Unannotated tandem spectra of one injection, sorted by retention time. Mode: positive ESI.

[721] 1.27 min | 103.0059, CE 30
```
75.995 | 84
103.006 | 999
```

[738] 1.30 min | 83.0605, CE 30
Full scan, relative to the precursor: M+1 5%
```
56.050 | 18
83.060 | 999
```

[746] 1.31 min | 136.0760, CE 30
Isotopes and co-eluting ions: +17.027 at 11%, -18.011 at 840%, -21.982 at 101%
```
136.022 | 114
136.076 | 999
136.112 | 176
```

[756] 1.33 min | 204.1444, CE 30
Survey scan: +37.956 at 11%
```
104.049 | 12
104.058 | 12
144.104 | 101
204.145 | 999
```

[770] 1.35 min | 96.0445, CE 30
```
68.050 | 28
96.045 | 999
```

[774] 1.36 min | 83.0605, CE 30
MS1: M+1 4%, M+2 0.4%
```
56.050 | 21
83.060 | 999
```

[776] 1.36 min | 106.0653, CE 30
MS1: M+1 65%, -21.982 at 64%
```
64.928 | 200
79.054 | 27
96.045 | 47
106.065 | 999
```

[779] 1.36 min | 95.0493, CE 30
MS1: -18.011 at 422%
```
67.054 | 750
95.049 | 999
```

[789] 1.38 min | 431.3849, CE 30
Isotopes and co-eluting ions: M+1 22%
```
51.981 | 576
67.054 | 515
81.070 | 999
95.085 | 908
173.132 | 588
```

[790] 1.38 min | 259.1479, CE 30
```
71.013 | 141
161.071 | 238
171.056 | 58
174.055 | 111
175.051 | 177
185.071 | 280
187.050 | 144
187.086 | 61
188.074 | 75
189.066 | 917
199.050 | 79
202.037 | 129
203.081 | 77
213.066 | 773
215.045 | 999
216.052 | 512
217.061 | 996
231.077 | 125
233.056 | 250
241.061 | 812
241.199 | 99
242.068 | 89
```

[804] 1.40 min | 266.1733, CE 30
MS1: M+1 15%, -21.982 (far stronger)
```
266.173 | 999
266.242 | 10
```

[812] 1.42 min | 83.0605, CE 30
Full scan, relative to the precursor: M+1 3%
```
56.050 | 22
83.060 | 999
```

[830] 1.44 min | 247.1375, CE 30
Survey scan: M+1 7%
```
59.139 | 372
86.628 | 392
94.307 | 459
96.697 | 504
103.544 | 457
108.411 | 413
124.087 | 999
236.513 | 409
236.975 | 433
```

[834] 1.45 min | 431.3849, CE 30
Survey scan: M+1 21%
```
57.077 | 404
81.070 | 676
95.086 | 999
109.102 | 620
112.924 | 510
304.189 | 571
390.989 | 486
```

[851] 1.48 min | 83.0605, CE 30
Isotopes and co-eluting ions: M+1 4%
```
56.050 | 23
83.060 | 999
```

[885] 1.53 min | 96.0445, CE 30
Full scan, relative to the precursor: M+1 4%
```
68.050 | 35
96.044 | 999
```

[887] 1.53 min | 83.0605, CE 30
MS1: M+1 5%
```
56.050 | 20
83.060 | 999
```

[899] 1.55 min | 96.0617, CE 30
```
68.050 | 999
```

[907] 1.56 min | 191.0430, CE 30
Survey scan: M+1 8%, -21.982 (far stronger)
```
174.017 | 11
191.043 | 999
```

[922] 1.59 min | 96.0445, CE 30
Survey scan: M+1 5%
```
68.050 | 32
96.045 | 999
```

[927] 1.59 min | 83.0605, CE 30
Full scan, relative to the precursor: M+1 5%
```
56.050 | 23
83.061 | 999
```

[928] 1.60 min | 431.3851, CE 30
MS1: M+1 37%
```
53.899 | 438
81.070 | 999
83.086 | 427
95.085 | 747
107.086 | 511
199.962 | 722
267.092 | 459
```

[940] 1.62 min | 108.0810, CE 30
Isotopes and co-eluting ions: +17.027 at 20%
```
67.054 | 7
76.970 | 6
108.081 | 999
```

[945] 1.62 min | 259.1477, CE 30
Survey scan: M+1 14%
```
55.609 | 735
79.159 | 954
83.235 | 748
89.022 | 999
89.778 | 798
103.216 | 762
110.188 | 848
133.211 | 789
```

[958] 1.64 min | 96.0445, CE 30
```
68.050 | 33
96.045 | 999
```

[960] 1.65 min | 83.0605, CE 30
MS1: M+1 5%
```
56.050 | 19
83.060 | 999
```

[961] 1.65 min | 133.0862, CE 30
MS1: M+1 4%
```
63.633 | 213
89.060 | 999
94.746 | 220
97.631 | 220
118.194 | 200
```

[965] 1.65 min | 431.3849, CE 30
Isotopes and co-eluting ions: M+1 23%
```
55.055 | 484
81.070 | 590
95.086 | 791
199.949 | 999
228.196 | 807
264.977 | 547
```

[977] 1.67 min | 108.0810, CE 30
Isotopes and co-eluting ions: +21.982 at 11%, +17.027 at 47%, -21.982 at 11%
```
50.761 | 12
53.895 | 12
54.168 | 11
55.614 | 11
108.081 | 999
```

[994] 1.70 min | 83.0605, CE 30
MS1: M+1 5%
```
56.050 | 22
83.061 | 999
```

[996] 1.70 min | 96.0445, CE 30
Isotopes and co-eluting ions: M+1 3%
```
68.050 | 35
96.045 | 999
```

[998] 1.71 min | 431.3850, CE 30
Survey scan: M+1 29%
```
67.054 | 764
81.070 | 767
81.113 | 636
95.057 | 590
96.915 | 551
97.101 | 999
```

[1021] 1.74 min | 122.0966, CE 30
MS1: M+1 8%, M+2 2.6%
```
79.054 | 14
122.097 | 999
```

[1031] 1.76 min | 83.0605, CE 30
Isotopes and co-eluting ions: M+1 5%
```
56.050 | 19
83.061 | 999
```

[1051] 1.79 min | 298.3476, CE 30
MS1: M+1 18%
```
74.097 | 31
298.347 | 999
```

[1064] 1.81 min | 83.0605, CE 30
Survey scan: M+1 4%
```
56.050 | 22
83.060 | 999
```

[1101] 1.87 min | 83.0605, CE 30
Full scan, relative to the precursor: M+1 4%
```
56.050 | 22
83.060 | 999
```

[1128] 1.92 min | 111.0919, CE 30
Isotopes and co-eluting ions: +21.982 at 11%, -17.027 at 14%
```
70.065 | 223
111.092 | 999
```

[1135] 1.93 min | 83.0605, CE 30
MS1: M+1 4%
```
56.050 | 21
83.061 | 999
```

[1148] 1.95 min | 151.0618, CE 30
```
89.060 | 397
95.108 | 9
151.062 | 999
```

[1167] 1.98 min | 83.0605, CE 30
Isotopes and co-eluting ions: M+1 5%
```
56.050 | 21
83.061 | 999
```

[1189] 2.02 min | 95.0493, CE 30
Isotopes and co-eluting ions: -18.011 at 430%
```
67.054 | 292
95.049 | 999
```

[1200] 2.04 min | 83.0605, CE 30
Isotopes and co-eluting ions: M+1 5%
```
56.050 | 21
83.061 | 999
```

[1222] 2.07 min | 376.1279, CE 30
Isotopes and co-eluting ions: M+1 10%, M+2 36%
```
79.091 | 65
126.055 | 999
169.061 | 794
354.432 | 56
```

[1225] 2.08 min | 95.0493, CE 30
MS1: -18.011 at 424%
```
67.055 | 177
95.049 | 999
```

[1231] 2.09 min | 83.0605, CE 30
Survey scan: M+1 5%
```
56.050 | 18
83.061 | 999
```

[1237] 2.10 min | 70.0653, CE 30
```
68.050 | 8
70.065 | 999
```

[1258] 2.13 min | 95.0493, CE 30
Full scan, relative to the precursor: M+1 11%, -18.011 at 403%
```
67.054 | 236
95.050 | 999
```

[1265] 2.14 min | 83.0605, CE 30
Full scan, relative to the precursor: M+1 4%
```
56.050 | 18
83.061 | 999
```

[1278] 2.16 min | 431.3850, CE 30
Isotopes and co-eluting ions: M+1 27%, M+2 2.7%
```
67.054 | 655
76.976 | 499
77.929 | 517
81.070 | 999
95.086 | 966
101.871 | 477
107.086 | 527
109.101 | 527
131.086 | 441
161.892 | 493
175.148 | 717
228.197 | 608
```

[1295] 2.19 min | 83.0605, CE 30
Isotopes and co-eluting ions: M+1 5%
```
56.050 | 22
83.061 | 999
```

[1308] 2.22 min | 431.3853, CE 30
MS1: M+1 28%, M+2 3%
```
83.086 | 630
95.085 | 999
158.838 | 621
228.195 | 728
```

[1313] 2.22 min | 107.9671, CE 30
```
71.015 | 681
80.049 | 999
```

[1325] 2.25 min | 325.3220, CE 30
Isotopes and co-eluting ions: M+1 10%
```
216.994 | 6
325.322 | 999
```

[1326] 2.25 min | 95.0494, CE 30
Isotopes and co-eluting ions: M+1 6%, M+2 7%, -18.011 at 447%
```
67.055 | 665
95.049 | 999
```

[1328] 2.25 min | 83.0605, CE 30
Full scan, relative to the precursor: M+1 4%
```
56.050 | 20
83.061 | 999
```

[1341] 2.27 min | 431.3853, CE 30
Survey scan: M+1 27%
```
67.055 | 507
81.070 | 591
95.085 | 999
243.956 | 496
```

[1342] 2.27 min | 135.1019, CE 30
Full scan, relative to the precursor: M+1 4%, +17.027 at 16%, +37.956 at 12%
```
50.361 | 893
52.180 | 951
73.065 | 999
94.388 | 903
98.755 | 989
101.419 | 887
```

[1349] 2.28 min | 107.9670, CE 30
```
59.770 | 999
70.272 | 816
80.050 | 970
```

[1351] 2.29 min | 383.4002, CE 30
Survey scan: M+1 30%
```
130.936 | 875
139.838 | 829
162.163 | 999
```

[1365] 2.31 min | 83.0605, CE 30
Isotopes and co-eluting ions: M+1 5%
```
56.050 | 19
83.060 | 999
```

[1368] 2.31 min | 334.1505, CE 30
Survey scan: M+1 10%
```
51.983 | 999
92.070 | 754
137.841 | 962
273.270 | 848
```

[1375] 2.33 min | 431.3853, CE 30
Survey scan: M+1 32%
```
81.070 | 999
95.086 | 842
165.120 | 637
191.108 | 526
228.196 | 693
252.727 | 791
298.195 | 629
304.176 | 607
334.753 | 579
```

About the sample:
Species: Homo sapiens
Instrument: Thermo Q Exactive Plus Orbitrap
Run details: material: jejunum lumen supernatant; method: HILIC, positive mode; time: time point 2; factor: Time point 2
Project: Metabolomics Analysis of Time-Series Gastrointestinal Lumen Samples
